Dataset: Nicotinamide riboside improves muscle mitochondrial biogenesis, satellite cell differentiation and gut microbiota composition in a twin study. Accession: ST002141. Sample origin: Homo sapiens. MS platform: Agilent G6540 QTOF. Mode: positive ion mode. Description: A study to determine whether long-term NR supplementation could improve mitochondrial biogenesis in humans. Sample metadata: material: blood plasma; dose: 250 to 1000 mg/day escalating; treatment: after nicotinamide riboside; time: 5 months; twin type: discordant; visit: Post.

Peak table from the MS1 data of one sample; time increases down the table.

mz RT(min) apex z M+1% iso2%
127.086 0.82 6.9e2 - - -
351.329 0.82 6.7e2 - - -
557.446 0.82 6.6e2 - - -
363.312 0.82 6.1e2 - - -
168.067 0.82 5.7e2 - - -
665.459 0.82 5.2e2 - - -
585.478 0.82 5.2e2 - - -
257.176 0.84 1.3e3 - - -
86.060 0.84 1.2e3 - - -
266.224 0.84 9.8e2 - - -
425.367 0.84 9.5e2 - - -
227.155 0.84 9.1e2 - - -
497.424 0.84 8.2e2 - - -
150.127 0.84 7.9e2 - - -
171.149 0.84 6.8e2 - - -
185.169 0.84 6.3e2 - - -
109.076 0.84 5.6e2 - - -
422.350 0.84 5.2e2 - - -
193.142 0.84 5.0e2 - - -
386.289 0.85 1.9e3 - - -
364.341 0.85 1.8e3 - - -
257.223 0.85 6.5e2 - - -
157.137 0.85 6.2e2 - - -
131.164 0.85 4.1e2 - - -
633.256 0.86 1.4e3 - - -
249.134 0.86 1.3e3 - - -
170.154 0.86 1.1e3 - - -
322.287 0.86 9.4e2 - - -
719.540 0.86 7.0e2 - - -
349.295 0.86 6.8e2 - - -
256.174 0.86 6.7e2 - - -
381.337 0.86 6.0e2 - - -
850.466 0.86 5.5e2 - - -
137.115 0.86 5.3e2 - - -
470.387 0.86 4.7e2 - - -
762.499 0.86 4.6e2 - - -
664.457 0.87 1.7e3 - - -
490.352 0.87 1.4e3 - - -
183.113 0.87 1.3e3 - - -
682.365 0.87 1.3e3 1 64 -
114.055 0.87 1.1e3 - - -
213.196 0.87 6.1e2 - - -
74.096 0.87 6.1e2 - - -
384.276 0.87 4.4e2 - - -
885.439 0.87 4.0e2 - - -
149.025 0.87 3.7e2 - - -
399.358 0.88 1.0e3 - - -
195.148 0.88 1.0e3 - - -
242.223 0.88 7.9e2 - - -
172.169 0.88 7.8e2 - - -
218.077 0.88 6.6e2 - - -
364.306 0.88 6.6e2 - - -
883.434 0.88 5.4e2 - - -
119.089 0.88 5.2e2 - - -
385.352 0.88 5.0e2 - - -
435.178 0.88 3.9e2 - - -
155.118 0.88 3.8e2 - - -
444.370 0.89 1.3e3 - - -
251.182 0.89 5.1e2 - - -
848.467 0.89 4.1e2 - - -
279.158 0.89 4.0e2 - - -
391.284 0.90 9.6e2 - - -
210.159 0.90 7.3e2 - - -
287.235 0.90 6.3e2 - - -
234.097 0.90 5.7e2 - - -
408.330 0.90 4.2e2 - - -
167.057 0.91 9.0e2 - - -
336.217 0.91 8.5e2 - - -
102.091 0.91 6.6e2 - - -
128.071 0.91 5.8e2 - - -
197.126 0.91 4.3e2 - - -
614.484 0.92 1.7e3 - - -
448.305 0.92 1.5e3 - - -
435.235 0.92 1.2e3 1 25 -
364.141 0.92 8.5e2 - - -
203.064 0.92 7.7e2 - - -
320.170 0.92 4.9e2 - - -
319.287 0.92 4.5e2 - - -
805.619 0.93 1.3e3 - - -
833.649 0.93 9.3e2 - - -
453.345 0.93 8.9e2 - - -
827.695 0.93 8.9e2 - - -
738.354 0.93 8.4e2 - - -
182.985 0.93 8.1e2 - - -
770.598 0.93 7.3e2 - - -
141.113 0.93 7.3e2 - - -
685.389 0.93 6.2e2 - - -
803.604 0.93 6.1e2 - - -
755.359 0.93 5.6e2 - - -
347.314 0.93 4.8e2 - - -
174.055 0.93 4.7e2 - - -
352.322 0.93 4.3e2 - - -
358.260 0.94 1.7e3 1 24 -
439.382 0.94 1.5e3 - - -
226.179 0.94 1.1e3 - - -
768.585 0.94 8.0e2 - - -
145.099 0.94 7.7e2 - - -
172.956 0.94 7.1e2 - - -
849.625 0.94 6.2e2 - - -
825.683 0.94 6.1e2 - - -
733.620 0.94 6.1e2 - - -
498.402 0.94 5.3e2 - - -
289.293 0.94 4.6e2 - - -
59.060 0.94 4.6e2 - - -
938.542 0.94 4.6e2 - - -
466.247 0.95 1.3e3 - - -
277.199 0.95 8.3e2 - - -
229.143 0.95 7.7e2 - - -
346.132 0.95 6.1e2 - - -
159.157 0.95 6.1e2 - - -
79.989 0.95 4.5e2 - - -
176.141 0.95 4.3e2 - - -
792.590 0.95 4.1e2 - - -
706.593 0.96 1.6e3 - - -
122.081 0.96 8.3e2 - - -
157.135 0.96 7.2e2 - - -
777.588 0.96 6.2e2 1 55 -
834.658 0.96 5.1e2 - - -
462.322 0.96 4.6e2 - - -
629.505 0.96 3.9e2 - - -
773.651 0.97 1.4e3 - - -
781.619 0.97 1.3e3 - - -
771.634 0.97 1.3e3 1 46 -
282.279 0.97 8.8e2 - - -
322.283 0.97 8.0e2 - - -
742.575 0.97 5.0e2 - - -
90.935 0.97 4.9e2 - - -
170.127 0.97 4.2e2 - - -
354.338 0.97 4.0e2 - - -
274.184 0.98 1.7e3 - - -
330.230 0.98 8.8e2 - - -
565.567 0.98 7.4e2 1 47 -
358.092 0.98 7.1e2 - - -
365.342 0.98 6.2e2 - - -
136.050 0.98 5.4e2 - - -
272.234 0.98 4.6e2 - - -
199.975 0.98 4.3e2 - - -
516.413 0.98 3.7e2 - - -
677.560 0.99 1.5e3 - - -
199.109 0.99 1.4e3 - - -
105.954 0.99 1.3e3 - - -
745.620 0.99 1.2e3 1 71 -
285.299 0.99 8.5e2 - - -
199.128 0.99 8.3e2 - - -
779.604 0.99 7.8e2 - - -
156.113 0.99 7.0e2 - - -
290.286 0.99 4.5e2 - - -
251.187 0.99 4.0e2 - - -
313.327 0.99 3.9e2 - - -
755.608 1.00 1.8e3 1 52 -
384.347 1.00 1.7e3 1 29 -
337.143 1.00 1.4e3 - - -
753.588 1.00 1.1e3 1 38 -
410.289 1.00 1.1e3 - - -
743.604 1.00 1.1e3 1 55 -
751.572 1.01 1.2e3 1 38 -
116.071 1.01 1.0e3 - - -
432.311 1.01 1.0e3 - - -
854.455 1.01 5.4e2 - - -
240.233 1.01 5.0e2 - - -
856.464 1.01 4.6e2 - - -
144.138 1.02 1.7e3 - - -
398.374 1.02 1.0e3 - - -
767.547 1.02 8.4e2 - - -
316.322 1.02 6.6e2 - - -
185.167 1.02 4.2e2 - - -
410.345 1.02 4.0e2 - - -
340.350 1.03 8.0e2 - - -
173.165 1.03 6.8e2 - - -
365.345 1.03 5.9e2 - - -
406.205 1.03 4.1e2 - - -
741.530 1.04 1.5e3 - - -
513.817 1.04 1.4e3 - - -
377.326 1.04 1.3e3 - - -
573.849 1.04 1.1e3 1 36 -
384.275 1.04 1.0e3 - - -
802.494 1.04 7.0e2 - - -
180.066 1.05 2.0e3 - - -
1406.140 1.05 1.5e3 1 59 29
793.467 1.05 1.1e3 1 50 43
828.435 1.05 9.5e2 - - -
779.538 1.05 9.0e2 - - -
792.459 1.05 8.7e2 - - -
227.128 1.05 8.5e2 - - -
791.457 1.05 6.4e2 - - -
283.176 1.05 6.1e2 - - -
830.440 1.05 5.9e2 - - -
790.449 1.05 4.8e2 - - -
699.544 1.06 1.5e3 1 44 -
1404.128 1.06 1.4e3 1 75 -
723.540 1.06 1.3e3 1 54 -
739.515 1.06 1.1e3 1 54 -
707.491 1.06 8.4e2 1 59 -
826.426 1.06 6.5e2 - - -
131.162 1.06 5.4e2 - - -
211.143 1.06 5.4e2 - - -
125.000 1.06 5.2e2 - - -
418.208 1.07 1.4e3 - - -
356.192 1.07 9.0e2 - - -
440.381 1.07 6.8e2 - - -
364.308 1.07 6.7e2 - - -
1378.107 1.07 5.0e2 - - -
319.283 1.07 4.5e2 - - -
800.476 1.07 4.4e2 1 65 -
713.499 1.08 9.2e2 - - -
562.422 1.08 6.2e2 - - -
408.330 1.08 5.5e2 - - -
601.469 1.08 5.2e2 - - -
765.439 1.08 5.0e2 - - -
224.174 1.08 4.0e2 - - -
178.159 1.08 4.0e2 - - -
256.264 1.08 4.0e2 - - -
136.051 1.08 3.8e2 - - -
402.213 1.09 1.2e3 - - -
697.524 1.09 1.1e3 - - -
131.064 1.09 1.0e3 - - -
829.677 1.09 5.1e2 - - -
528.424 1.09 3.8e2 - - -
377.189 1.10 1.1e3 - - -
381.339 1.10 6.6e2 - - -
672.524 1.10 6.1e2 - - -
206.191 1.10 4.9e2 - - -
764.429 1.10 4.6e2 - - -
347.315 1.10 4.2e2 - - -
212.144 1.11 1.2e3 - - -
199.083 1.11 8.0e2 - - -
122.054 1.11 7.5e2 - - -
137.115 1.11 6.4e2 - - -
214.182 1.11 4.3e2 - - -
711.484 1.11 4.0e2 - - -
494.359 1.12 1.8e3 1 40 -
193.143 1.12 6.4e2 - - -
280.239 1.12 5.0e2 - - -
695.508 1.12 4.1e2 - - -
105.954 1.13 1.5e3 - - -
358.259 1.13 1.4e3 - - -
659.516 1.13 7.8e2 1 49 -
287.202 1.13 7.1e2 - - -
309.298 1.13 5.8e2 - - -
251.155 1.13 5.7e2 - - -
153.139 1.13 5.2e2 - - -
74.096 1.13 4.8e2 - - -
454.370 1.13 4.7e2 - - -
111.055 1.13 4.0e2 - - -
472.304 1.14 5.8e2 - - -
164.103 1.14 4.0e2 - - -
314.231 1.14 3.9e2 - - -
308.188 1.14 3.8e2 - - -
272.186 1.15 1.5e3 - - -
333.298 1.15 6.8e2 - - -
64.016 1.15 6.6e2 - - -
209.163 1.15 5.0e2 - - -
604.384 1.15 4.8e2 - - -
645.497 1.16 1.3e3 - - -
282.277 1.16 5.2e2 - - -
626.300 1.16 4.6e2 - - -
100.075 1.17 1.3e3 - - -
199.128 1.17 7.2e2 - - -
195.185 1.17 6.8e2 - - -
781.560 1.17 5.2e2 - - -
452.356 1.17 5.1e2 - - -
123.055 1.17 4.5e2 - - -
131.929 1.17 3.7e2 - - -
308.295 1.18 1.9e3 - - -
550.387 1.18 1.3e3 - - -
302.196 1.18 1.2e3 - - -
572.374 1.18 1.0e3 - - -
257.223 1.18 5.9e2 - - -
358.091 1.18 5.8e2 - - -
172.955 1.18 4.7e2 - - -
346.258 1.18 4.7e2 - - -
283.173 1.18 4.6e2 - - -
213.196 1.18 4.5e2 - - -
79.989 1.18 4.1e2 - - -
230.177 1.18 4.1e2 - - -
619.480 1.19 1.3e3 - - -
100.112 1.19 5.8e2 - - -
202.180 1.19 5.1e2 - - -
148.112 1.19 4.9e2 - - -
169.133 1.19 4.9e2 - - -
730.589 1.19 4.0e2 - - -
336.319 1.20 1.1e3 - - -
565.567 1.20 6.1e2 - - -
565.317 1.20 6.0e2 - - -
300.202 1.20 5.5e2 - - -
181.170 1.20 5.0e2 - - -
210.161 1.20 4.7e2 - - -
334.306 1.20 3.9e2 - - -
145.076 1.20 3.8e2 - - -
566.321 1.21 1.3e3 - - -
377.327 1.21 1.3e3 - - -
312.326 1.21 1.1e3 - - -
156.113 1.21 6.0e2 - - -
440.383 1.21 5.1e2 - - -
385.351 1.21 5.1e2 - - -
218.076 1.21 4.7e2 - - -
582.294 1.21 4.0e2 - - -
372.275 1.21 3.8e2 - - -
537.535 1.22 1.3e3 - - -
428.337 1.22 1.3e3 - - -
595.351 1.22 4.3e2 - - -
115.087 1.22 4.2e2 - - -
606.449 1.22 4.0e2 - - -
617.466 1.22 4.0e2 - - -
924.010 1.22 3.8e2 - - -
1047.734 1.23 1.8e3 1 48 -
562.325 1.23 1.6e3 1 30 -
613.256 1.23 1.3e3 - - -
1067.702 1.23 9.1e2 - - -
614.263 1.23 8.6e2 - - -
234.221 1.23 7.8e2 - - -
1069.714 1.23 6.7e2 - - -
145.985 1.23 6.1e2 - - -
338.147 1.23 4.0e2 - - -
223.215 1.23 3.9e2 - - -
227.174 1.24 1.4e3 - - -
594.484 1.24 9.8e2 - - -
312.157 1.24 8.2e2 - - -
504.343 1.24 7.9e2 - - -
271.179 1.24 6.5e2 - - -
262.253 1.24 6.0e2 - - -
346.131 1.24 4.5e2 - - -
279.159 1.24 4.5e2 - - -
580.433 1.24 4.1e2 - - -
184.143 1.24 3.9e2 - - -
560.311 1.25 2.0e3 1 34 -
585.373 1.25 1.4e3 1 56 -
719.569 1.25 6.3e2 - - -
621.271 1.25 6.1e2 - - -
688.519 1.25 5.9e2 - - -
584.259 1.25 5.7e2 - - -
245.194 1.25 4.7e2 - - -
364.138 1.25 4.4e2 - - -
141.103 1.25 4.3e2 - - -
212.143 1.26 1.4e3 - - -
541.347 1.26 8.0e2 - - -
578.421 1.26 7.1e2 - - -
229.196 1.26 6.9e2 - - -
122.080 1.26 4.8e2 - - -
484.403 1.26 4.5e2 - - -
214.181 1.26 3.7e2 - - -
111.091 1.27 6.1e2 - - -
242.222 1.27 5.4e2 - - -
290.285 1.27 5.4e2 - - -
596.375 1.27 5.2e2 - - -
598.384 1.27 4.4e2 - - -
199.182 1.27 4.4e2 - - -
472.372 1.27 4.3e2 - - -
601.266 1.27 4.3e2 - - -
174.126 1.27 4.0e2 - - -
558.296 1.28 1.8e3 - - -
609.229 1.28 1.2e3 - - -
276.196 1.28 1.1e3 - - -
502.329 1.28 9.0e2 1 40 -
610.235 1.28 8.8e2 - - -
717.556 1.28 6.6e2 1 71 -
172.097 1.28 6.3e2 - - -
128.081 1.28 4.7e2 - - -
566.453 1.29 1.1e3 - - -
466.327 1.29 1.0e3 - - -
351.331 1.29 6.7e2 - - -
168.123 1.29 6.5e2 - - -
590.454 1.29 5.7e2 1 54 -
243.210 1.29 5.5e2 - - -
209.167 1.29 3.8e2 - - -
574.317 1.30 1.2e3 - - -
1037.653 1.30 7.2e2 - - -
152.071 1.30 5.3e2 - - -
585.230 1.31 1.9e3 1 61 42
1013.656 1.31 1.9e3 - - -
564.438 1.31 1.7e3 1 31 -
226.160 1.31 1.6e3 - - -
336.314 1.31 1.3e3 - - -
1080.565 1.31 1.0e3 1 69 55
1116.540 1.31 4.9e2 - - -
309.296 1.31 4.5e2 - - -
133.105 1.31 3.8e2 - - -
595.257 1.32 1.6e3 1 50 -
989.655 1.32 1.4e3 1 56 -
590.318 1.32 9.0e2 - - -
391.345 1.32 7.1e2 - - -
494.811 1.32 5.5e2 - - -
153.101 1.32 4.2e2 - - -
272.185 1.33 1.3e3 - - -
1112.677 1.33 6.0e2 - - -
292.159 1.33 6.0e2 - - -
195.149 1.33 5.6e2 - - -
157.133 1.33 4.6e2 - - -
152.022 1.34 1.0e3 - - -
776.512 1.34 9.2e2 - - -
582.295 1.34 7.7e2 - - -
613.256 1.34 5.7e2 - - -
123.098 1.34 4.1e2 - - -
562.327 1.35 2.0e3 1 30 -
1087.674 1.35 1.6e3 1 62 -
1091.701 1.35 1.5e3 1 67 -
136.049 1.35 1.2e3 - - -
538.419 1.35 1.1e3 - - -
231.146 1.35 4.8e2 - - -
506.360 1.36 1.8e3 - - -
